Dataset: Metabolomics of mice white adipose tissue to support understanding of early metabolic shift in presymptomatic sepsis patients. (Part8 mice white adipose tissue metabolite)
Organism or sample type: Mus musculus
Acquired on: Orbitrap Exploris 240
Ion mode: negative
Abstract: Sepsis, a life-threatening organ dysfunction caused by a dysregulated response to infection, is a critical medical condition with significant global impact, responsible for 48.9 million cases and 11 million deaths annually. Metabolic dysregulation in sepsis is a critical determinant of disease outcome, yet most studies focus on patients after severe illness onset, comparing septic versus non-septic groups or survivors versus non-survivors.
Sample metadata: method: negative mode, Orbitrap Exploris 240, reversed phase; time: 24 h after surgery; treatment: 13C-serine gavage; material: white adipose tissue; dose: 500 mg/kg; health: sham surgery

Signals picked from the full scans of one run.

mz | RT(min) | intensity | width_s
118.993 | 13.86 | 3.6e4 | 19
340.203 | 13.86 | 3.6e4 | 8
324.908 | 13.86 | 3.1e4 | 7
136.872 | 13.86 | 3.0e4 | 11
186.934 | 13.87 | 3.9e4 | 29
147.939 | 13.87 | 3.5e4 | 11
116.907 | 13.87 | 2.7e4 | 9
290.890 | 13.88 | 3.5e4 | 9
343.893 | 13.89 | 3.1e4 | 16
220.945 | 13.89 | 2.8e4 | 6
544.819 | 13.91 | 4.4e4 | 45
244.884 | 13.91 | 3.5e4 | 39
611.717 | 13.91 | 3.0e4 | 11
519.778 | 13.92 | 4.8e4 | 26
305.870 | 13.92 | 3.5e4 | 22
191.946 | 13.92 | 3.2e4 | 12
324.846 | 13.92 | 2.9e4 | 4
342.854 | 13.93 | 4.4e4 | 167
654.806 | 13.93 | 4.0e4 | 37
130.984 | 13.93 | 3.5e4 | 11
130.939 | 13.93 | 2.7e4 | 8
259.872 | 13.94 | 4.8e4 | 8
165.894 | 13.94 | 4.5e4 | 7
199.851 | 13.94 | 3.9e4 | 6
222.841 | 13.94 | 3.5e4 | 6
102.934 | 13.95 | 9.0e4 | 20
451.808 | 13.95 | 4.8e4 | 28
302.874 | 13.95 | 4.1e4 | 12
679.705 | 13.95 | 3.8e4 | 13
557.871 | 13.95 | 3.7e4 | 12
407.879 | 13.95 | 3.4e4 | 17
248.922 | 13.96 | 4.6e4 | 56
199.887 | 13.96 | 4.2e4 | 34
463.890 | 13.96 | 4.0e4 | 13
147.935 | 13.96 | 3.6e4 | 28
418.846 | 13.96 | 3.6e4 | 8
556.720 | 13.96 | 3.5e4 | 11
355.849 | 13.96 | 3.5e4 | 45
174.961 | 13.96 | 2.7e4 | 13
146.943 | 13.96 | 2.7e4 | 6
597.790 | 13.96 | 2.7e4 | 5
112.988 | 13.97 | 4.6e4 | 10
154.974 | 13.97 | 4.3e4 | 41
616.787 | 13.97 | 3.9e4 | 6
256.867 | 13.97 | 3.6e4 | 28
141.936 | 13.97 | 3.3e4 | 5
562.777 | 13.97 | 3.3e4 | 5
320.834 | 13.97 | 3.2e4 | 24
168.836 | 13.97 | 2.9e4 | 7
202.929 | 13.98 | 3.8e4 | 11
482.811 | 13.99 | 4.1e4 | 9
602.765 | 13.99 | 3.6e4 | 12
193.997 | 13.99 | 3.2e4 | 14
466.796 | 13.99 | 3.1e4 | 20
462.878 | 14.00 | 5.9e4 | 5
464.803 | 14.00 | 4.1e4 | 41
522.776 | 14.00 | 3.9e4 | 18
669.750 | 14.02 | 4.2e4 | 30
228.897 | 14.02 | 3.5e4 | 41
530.792 | 14.02 | 3.4e4 | 5
340.203 | 14.02 | 3.4e4 | 5
264.889 | 14.02 | 2.9e4 | 5
517.779 | 14.03 | 4.0e4 | 12
535.807 | 14.03 | 3.9e4 | 16
579.812 | 14.03 | 3.7e4 | 5
673.742 | 14.04 | 4.6e4 | 24
306.908 | 14.04 | 3.6e4 | 16
450.842 | 14.04 | 3.0e4 | 16
162.934 | 14.05 | 3.5e4 | 13
147.942 | 14.05 | 3.1e4 | 10
336.846 | 14.05 | 2.8e4 | 5
348.839 | 14.05 | 2.6e4 | 6
617.767 | 14.05 | 2.6e4 | 7
209.919 | 14.06 | 4.1e4 | 7
330.899 | 14.06 | 3.6e4 | 5
102.934 | 14.07 | 9.3e4 | 6
748.723 | 14.07 | 4.4e4 | 5
256.920 | 14.07 | 3.7e4 | 4
204.897 | 14.07 | 2.8e4 | 9
192.890 | 14.08 | 3.5e4 | 20
333.864 | 14.08 | 3.5e4 | 8
204.974 | 14.08 | 3.3e4 | 20
418.846 | 14.08 | 3.1e4 | 4
136.892 | 14.08 | 2.9e4 | 4
191.936 | 14.08 | 2.9e4 | 5
266.896 | 14.09 | 4.3e4 | 22
271.874 | 14.09 | 3.6e4 | 8
556.719 | 14.09 | 3.5e4 | 5
318.798 | 14.09 | 3.5e4 | 29
324.908 | 14.09 | 2.9e4 | 7
284.878 | 14.10 | 5.9e4 | 16
309.857 | 14.10 | 5.7e4 | 28
165.894 | 14.10 | 5.3e4 | 16
124.891 | 14.10 | 4.8e4 | 80
222.841 | 14.10 | 4.8e4 | 16
397.138 | 14.10 | 4.4e4 | 22
225.798 | 14.10 | 4.1e4 | 9
319.890 | 14.10 | 3.7e4 | 20
142.929 | 14.10 | 3.6e4 | 16
455.787 | 14.10 | 3.6e4 | 23
538.801 | 14.10 | 3.4e4 | 8
230.905 | 14.10 | 3.2e4 | 15
414.851 | 14.10 | 2.9e4 | 6
158.939 | 14.11 | 5.6e4 | 12
289.895 | 14.11 | 5.2e4 | 14
188.888 | 14.11 | 4.9e4 | 31
178.960 | 14.11 | 4.7e4 | 9
176.949 | 14.11 | 4.6e4 | 33
690.750 | 14.11 | 3.8e4 | 14
624.707 | 14.11 | 3.7e4 | 23
181.907 | 14.11 | 3.4e4 | 17
187.097 | 14.11 | 2.9e4 | 9
541.824 | 14.13 | 4.0e4 | 15
306.925 | 14.13 | 3.7e4 | 17
426.103 | 14.13 | 3.4e4 | 13
756.741 | 14.13 | 3.2e4 | 5
616.768 | 14.13 | 3.0e4 | 9
221.842 | 14.13 | 3.0e4 | 9
202.929 | 14.13 | 2.9e4 | 10
208.922 | 14.13 | 2.8e4 | 5
426.829 | 14.14 | 5.1e4 | 53
407.879 | 14.14 | 4.1e4 | 12
203.074 | 14.14 | 3.8e4 | 6
617.767 | 14.14 | 3.5e4 | 5
287.939 | 14.14 | 3.0e4 | 7
477.778 | 14.15 | 3.6e4 | 8
190.923 | 14.15 | 3.3e4 | 12
657.717 | 14.16 | 3.6e4 | 14
290.890 | 14.16 | 3.3e4 | 7
174.961 | 14.16 | 3.1e4 | 5
167.923 | 14.16 | 2.7e4 | 11
224.909 | 14.17 | 3.7e4 | 13
778.711 | 14.17 | 3.5e4 | 18
130.984 | 14.17 | 3.2e4 | 12
146.943 | 14.17 | 3.1e4 | 13
350.858 | 14.17 | 2.9e4 | 18
171.947 | 14.18 | 4.3e4 | 22
128.871 | 14.18 | 4.2e4 | 8
131.944 | 14.18 | 4.1e4 | 35
143.914 | 14.18 | 3.8e4 | 13
216.870 | 14.18 | 3.7e4 | 71
561.865 | 14.18 | 3.5e4 | 8
328.891 | 14.18 | 3.2e4 | 13
398.887 | 14.18 | 3.0e4 | 12
285.853 | 14.19 | 4.3e4 | 66
372.902 | 14.19 | 3.2e4 | 8
594.838 | 14.19 | 3.1e4 | 5
588.819 | 14.19 | 2.8e4 | 5
384.861 | 14.20 | 7.9e4 | 3
660.824 | 14.20 | 4.5e4 | 58
210.916 | 14.20 | 2.8e4 | 5
219.951 | 14.22 | 1.1e5 | 3
102.934 | 14.22 | 9.3e4 | 6
147.939 | 14.22 | 3.3e4 | 12
474.781 | 14.23 | 4.0e4 | 29
321.872 | 14.23 | 3.0e4 | 14
318.872 | 14.23 | 2.6e4 | 4
123.911 | 14.25 | 3.2e4 | 13
100.936 | 14.25 | 2.7e4 | 4
667.704 | 14.25 | 2.7e4 | 8
754.740 | 14.26 | 4.8e4 | 31
672.780 | 14.26 | 4.2e4 | 7
101.981 | 14.26 | 3.1e4 | 16
212.921 | 14.27 | 6.1e4 | 56
518.831 | 14.27 | 5.0e4 | 97
766.694 | 14.27 | 3.3e4 | 10
657.717 | 14.27 | 2.7e4 | 3
312.837 | 14.28 | 6.7e4 | 8
235.827 | 14.28 | 5.3e4 | 5
418.846 | 14.28 | 4.0e4 | 3
225.799 | 14.28 | 3.8e4 | 8
174.952 | 14.28 | 3.6e4 | 21
385.163 | 14.28 | 3.5e4 | 7
173.876 | 14.28 | 3.2e4 | 12
186.853 | 14.28 | 2.8e4 | 5
515.823 | 14.29 | 5.0e4 | 61
437.814 | 14.29 | 4.6e4 | 34
340.203 | 14.29 | 3.6e4 | 14
525.772 | 14.29 | 3.5e4 | 8
114.949 | 14.29 | 3.5e4 | 18
536.211 | 14.29 | 3.2e4 | 8
451.808 | 14.29 | 3.1e4 | 9
398.887 | 14.29 | 3.0e4 | 10
262.858 | 14.30 | 3.9e4 | 14
147.942 | 14.30 | 3.9e4 | 7
305.870 | 14.30 | 3.8e4 | 3
290.890 | 14.30 | 2.7e4 | 7
320.833 | 14.30 | 2.6e4 | 7
624.707 | 14.31 | 4.3e4 | 14
156.895 | 14.31 | 4.0e4 | 34
223.951 | 14.31 | 3.8e4 | 36
678.796 | 14.31 | 3.6e4 | 15
164.895 | 14.31 | 3.3e4 | 6
344.864 | 14.31 | 3.1e4 | 7
367.877 | 14.31 | 2.8e4 | 7
489.826 | 14.32 | 4.5e4 | 26
325.907 | 14.32 | 4.1e4 | 28
162.933 | 14.32 | 3.7e4 | 8
276.896 | 14.32 | 3.3e4 | 5
327.906 | 14.32 | 3.3e4 | 9
